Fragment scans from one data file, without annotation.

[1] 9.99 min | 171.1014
• 103.9537/10.5
• 107.0856/100.0
• 108.0910/13.2
• 109.0991/12.8
• 125.0943/17.1
• 135.0837/7.7
• 143.0725/5.9
• 144.0779/43.1
• 161.0842/6.7
• 171.0982/20.1

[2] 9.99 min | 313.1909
• 311.1872/6.4
• 313.1914/100.0

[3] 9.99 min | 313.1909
• 117.0650/9.1
• 122.1111/24.8
• 132.0444/11.7
• 132.0787/7.8
• 137.1289/8.8
• 143.0717/9.5
• 144.0798/100.0
• 145.0826/12.3
• 146.0907/9.1
• 156.0974/7.4
• 158.0536/13.9
• 159.0618/9.5
• 160.0740/20.9
• 168.1301/15.6
• 220.1106/8.1
• 226.1226/13.2
• 235.0787/10.8
• 240.1278/9.0
• 254.1166/11.9
• 257.2440/11.5
• 266.1446/7.3
• 267.1527/21.7

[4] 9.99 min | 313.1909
• 117.0551/8.1
• 118.0682/6.7
• 119.0859/7.5
• 124.1143/5.6
• 132.0725/12.0
• 142.0730/14.1
• 144.0773/23.9
• 145.0817/32.7
• 146.0544/20.8
• 154.1340/7.7
• 156.1383/7.4
• 157.0863/11.4
• 160.0740/100.0
• 170.1139/14.9
• 171.1230/9.5
• 174.0968/5.4
• 224.1139/13.1
• 242.1400/9.2
• 252.1571/12.0
• 266.1498/6.2
• 296.1812/10.0
• 313.1877/38.9

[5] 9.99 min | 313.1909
• 115.0518/14.3
• 122.0975/15.6
• 132.0415/8.1
• 134.0561/14.1
• 134.0906/12.8
• 142.0642/12.9
• 144.0785/100.0
• 155.1226/10.5
• 160.0726/64.4
• 160.1145/6.8
• 161.0710/10.2
• 186.0898/7.5
• 198.1252/21.8
• 199.0892/16.1
• 199.9730/17.3
• 209.0860/21.7
• 238.1214/18.4
• 240.1367/4.2
• 252.1586/8.9
• 283.1474/7.1
• 296.1768/19.2
• 311.3025/8.2

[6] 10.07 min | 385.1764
• 385.1763/100.0

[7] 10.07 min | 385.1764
• 131.0466/17.2
• 132.0440/100.0
• 132.0805/27.6
• 144.0759/37.8
• 146.0616/11.5
• 152.1041/9.8
• 159.0668/10.2
• 160.0716/62.4
• 164.0695/22.6
• 166.0790/9.4
• 170.0617/29.1
• 171.0698/14.9
• 180.1112/18.4
• 189.0719/13.4
• 199.0941/10.6
• 208.0993/11.5
• 224.0999/9.0
• 231.0840/11.1
• 234.0839/10.4
• 238.1253/12.4
• 284.1475/12.2
• 385.1805/12.2

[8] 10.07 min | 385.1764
• 106.0677/4.3
• 118.0612/10.3
• 122.0599/21.4
• 132.0436/100.0
• 133.0486/20.3
• 144.0781/6.2
• 150.0945/4.5
• 158.0561/11.1
• 159.0681/5.3
• 160.0731/35.7
• 164.0713/52.0
• 165.0803/6.0
• 170.0595/13.1
• 174.0939/5.6
• 188.0658/12.7
• 189.0697/17.4
• 202.0862/4.9
• 218.0875/4.1
• 220.0620/5.7
• 248.0927/5.8
• 385.1794/8.7

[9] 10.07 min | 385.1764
• 130.0652/18.2
• 132.0448/100.0
• 133.0501/20.8
• 146.0619/21.1
• 148.0788/11.2
• 158.0580/33.8
• 160.0741/91.7
• 161.0805/30.9
• 162.0798/28.7
• 174.0908/34.5
• 180.1202/9.8
• 194.1100/12.4
• 201.0749/12.0
• 202.0880/11.9
• 209.1235/27.8
• 211.1138/18.7
• 222.1302/13.9
• 226.1240/8.7
• 266.1152/14.2
• 281.1285/14.2
• 296.1430/25.5
• 355.1331/16.4

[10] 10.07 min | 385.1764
• 108.0798/33.4
• 121.0885/45.3
• 122.0978/29.8
• 127.0377/37.0
• 132.0428/28.9
• 144.0863/23.9
• 145.0799/33.4
• 146.0950/20.7
• 158.0607/53.5
• 159.0599/33.2
• 164.0702/31.5
• 168.0965/100.0
• 174.0898/34.4
• 182.0819/22.0
• 199.1198/20.8
• 204.0783/53.1
• 240.1260/35.6
• 244.1118/27.4
• 254.1004/25.2
• 334.6639/26.1
• 339.1658/45.5
• 371.1518/23.4

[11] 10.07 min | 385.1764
• 106.0621/9.4
• 107.0694/13.4
• 118.0595/50.5
• 122.0580/40.6
• 132.0427/100.0
• 132.0714/80.3
• 138.0927/39.3
• 148.0767/62.2
• 158.0605/37.4
• 160.0831/17.1
• 164.0701/77.9
• 164.2155/9.3
• 184.1008/13.7
• 185.0690/36.7
• 186.0575/10.0
• 188.0696/54.1
• 202.0876/15.9
• 215.0990/13.7
• 223.1219/8.6
• 251.1430/22.4
• 262.0831/14.1
• 297.9283/8.3

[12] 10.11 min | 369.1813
• 369.1812/100.0

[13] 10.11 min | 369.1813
• 108.0809/92.4
• 110.0619/24.5
• 120.0793/30.3
• 130.0674/19.8
• 132.0787/19.1
• 152.1044/23.7
• 159.0682/35.5
• 159.1026/30.2
• 160.0721/100.0
• 170.0980/18.3
• 184.0763/31.2
• 189.1035/20.8
• 199.0873/26.4
• 215.0874/19.4
• 226.0761/19.3
• 270.1096/28.8
• 295.1041/17.5
• 296.1281/54.2
• 310.1418/70.8
• 324.1640/20.5
• 336.1570/20.2
• 353.1815/88.6

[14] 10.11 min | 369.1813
• 159.0853/18.1
• 160.0749/42.9
• 172.0672/19.1
• 200.0636/22.4
• 214.0799/22.4
• 222.0846/20.8
• 263.1192/14.3
• 263.1592/20.4
• 267.1345/17.2
• 268.0850/17.4
• 282.1177/22.1
• 283.1119/14.3
• 284.1169/17.2
• 293.1356/16.0
• 296.1247/34.4
• 306.1087/13.7
• 307.1177/20.8
• 310.1409/47.0
• 323.1405/20.1
• 324.1529/22.0
• 353.1833/100.0
• 354.1866/17.3

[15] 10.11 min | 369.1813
• 108.0808/28.6
• 122.0620/13.0
• 132.0423/15.1
• 132.0808/39.0
• 133.0796/13.9
• 142.0649/27.3
• 146.0605/29.8
• 160.0747/100.0
• 161.0766/20.8
• 172.0676/14.3
• 212.1256/14.9
• 224.1225/11.3
• 238.1464/31.1
• 250.1254/22.4
• 267.1449/16.9
• 278.1392/10.8
• 308.1124/11.3
• 310.1463/22.2
• 311.1529/16.1
• 323.1460/11.7
• 353.1789/41.3
• 354.1963/11.0

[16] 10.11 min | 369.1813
• 108.0814/29.3
• 110.0909/24.4
• 122.1048/35.1
• 124.1114/30.8
• 127.0566/20.0
• 142.0637/26.1
• 143.0661/24.4
• 154.0638/28.3
• 160.0746/100.0
• 179.0672/27.4
• 209.0719/25.5
• 210.1207/32.2
• 224.0984/32.1
• 227.0783/24.4
• 236.1041/46.2
• 240.1229/24.7
• 250.1196/22.9
• 281.1014/21.0
• 296.1344/57.0
• 310.1487/45.1
• 323.1795/30.3
• 353.1888/66.7

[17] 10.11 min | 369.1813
• 108.0793/44.9
• 118.0627/14.6
• 119.0670/20.0
• 122.0593/18.1
• 122.0931/10.2
• 123.0981/11.7
• 134.0573/11.6
• 134.0954/25.8
• 160.0761/100.0
• 182.0577/22.7
• 188.0717/28.2
• 194.0974/20.8
• 195.0755/9.7
• 212.1306/10.2
• 214.0877/23.5
• 222.1282/13.0
• 266.1205/17.2
• 283.1378/10.1
• 296.1282/10.4
• 310.1472/11.8
• 321.1618/11.1
• 369.1810/12.8

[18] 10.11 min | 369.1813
• 108.0747/27.2
• 123.0996/36.6
• 127.0548/34.3
• 132.0430/36.1
• 144.0768/47.4
• 160.0757/66.2
• 162.0909/49.7
• 187.0810/47.8
• 200.0773/33.7
• 206.0862/32.6
• 214.0856/32.2
• 236.1047/87.2
• 239.1322/58.3
• 267.1386/60.8
• 268.1648/33.9
• 283.1179/31.6
• 296.1217/47.6
• 310.1321/53.6
• 311.1644/30.9
• 324.1360/25.3
• 336.1578/48.6
• 353.1826/100.0

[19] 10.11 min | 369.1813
• 107.0462/56.3
• 118.0604/43.7
• 122.1086/60.5
• 140.1037/23.7
• 154.0654/26.4
• 158.0592/70.9
• 160.0712/28.6
• 188.0638/33.5
• 198.0929/35.2
• 202.0859/68.1
• 203.0809/23.9
• 209.1172/28.0
• 214.0889/33.3
• 215.0926/61.6
• 222.1160/54.0
• 228.1018/34.1
• 240.1224/23.0
• 267.1400/23.1
• 282.1511/33.0
• 296.1275/25.9
• 324.1346/23.6
• 353.1873/100.0

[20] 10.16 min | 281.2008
• 281.2009/100.0

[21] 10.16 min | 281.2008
• 110.0885/2.9
• 110.1116/1.4
• 121.0865/3.9
• 123.0957/3.1
• 127.0532/9.0
• 130.0686/10.2
• 131.0828/9.1
• 158.0996/3.7
• 160.0651/3.3
• 170.0979/4.2
• 174.0915/5.4
• 181.0792/4.2
• 183.0926/2.1
• 236.1444/2.4
• 253.1844/4.0
• 263.1486/8.1
• 268.0263/3.1
• 281.1986/100.0

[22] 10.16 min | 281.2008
• 107.0864/8.5
• 144.0779/4.0
• 154.0641/20.5
• 158.0976/5.3
• 169.0802/6.4
• 220.1192/1.7
• 223.1300/3.9
• 248.9787/5.3
• 281.1996/100.0

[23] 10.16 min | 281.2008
• 130.0642/10.5
• 137.1134/4.9
• 144.0795/8.1
• 219.0987/13.4
• 224.1494/6.2
• 281.2002/100.0

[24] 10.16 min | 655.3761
• 655.3760/100.0

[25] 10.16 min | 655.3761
• 108.0758/11.1
• 148.0763/10.4
• 158.0972/6.7
• 197.1081/4.5
• 225.1404/9.4
• 226.1343/6.5
• 281.1951/39.1
• 282.2046/30.2
• 339.2036/100.0
• 340.2000/9.4

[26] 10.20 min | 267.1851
• 267.1857/100.0

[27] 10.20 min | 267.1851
• 103.0736/12.9
• 108.0800/100.0
• 109.0986/10.8
• 110.0938/35.0
• 117.0674/12.8
• 125.1165/15.3
• 142.0621/13.3
• 144.0829/31.1
• 145.0799/10.7
• 167.0665/11.3
• 168.0758/19.2
• 170.0897/30.8
• 171.0924/11.0
• 180.0835/26.5
• 187.0839/18.6
• 222.1242/12.5
• 223.1138/11.8
• 224.1442/26.0
• 236.1058/14.4
• 251.1226/9.8
• 252.1634/12.6
• 267.1848/70.6

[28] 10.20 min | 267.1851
• 106.0662/18.8
• 108.0815/100.0
• 110.0974/24.6
• 117.0885/11.4
• 130.0613/30.5
• 144.0736/14.4
• 155.0633/10.5
• 158.0941/14.3
• 167.0752/17.0
• 168.0765/25.0
• 169.0773/18.0
• 170.0971/14.6
• 170.9914/19.2
• 172.0780/12.6
• 174.0609/22.7
• 207.1285/13.8
• 209.1106/20.5
• 222.1270/13.8
• 223.1177/18.8
• 249.1361/20.8
• 254.0875/14.0
• 267.1841/49.3

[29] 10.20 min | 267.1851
• 106.0650/5.4
• 108.0801/90.7
• 109.0125/12.1
• 127.0549/13.4
• 130.0663/13.4
• 138.9461/13.2
• 142.0704/16.4
• 167.0736/4.3
• 168.0792/9.6
• 170.0946/12.0
• 183.1089/5.8
• 194.0958/21.0
• 195.0922/18.4
• 207.0905/6.8
• 208.1052/14.0
• 209.1226/10.9
• 222.1181/19.9
• 223.1229/7.5
• 224.1354/11.8
• 235.1371/4.7
• 238.1581/8.8
• 267.1846/100.0

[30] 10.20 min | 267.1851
• 106.0676/10.0
• 107.0809/20.3
• 108.0821/20.7
• 110.0953/21.4
• 128.0506/17.1
• 139.1036/4.1
• 144.0782/16.7
• 147.9965/17.4
• 155.0721/19.0
• 171.0947/7.3
• 181.0845/8.4
• 182.1062/4.6
• 194.1013/35.1
• 200.8761/3.1
• 205.1014/3.4
• 222.1221/10.3
• 223.1271/6.4
• 226.1536/19.0
• 227.1564/5.2
• 235.1222/9.1
• 238.1634/8.1
• 267.1836/100.0
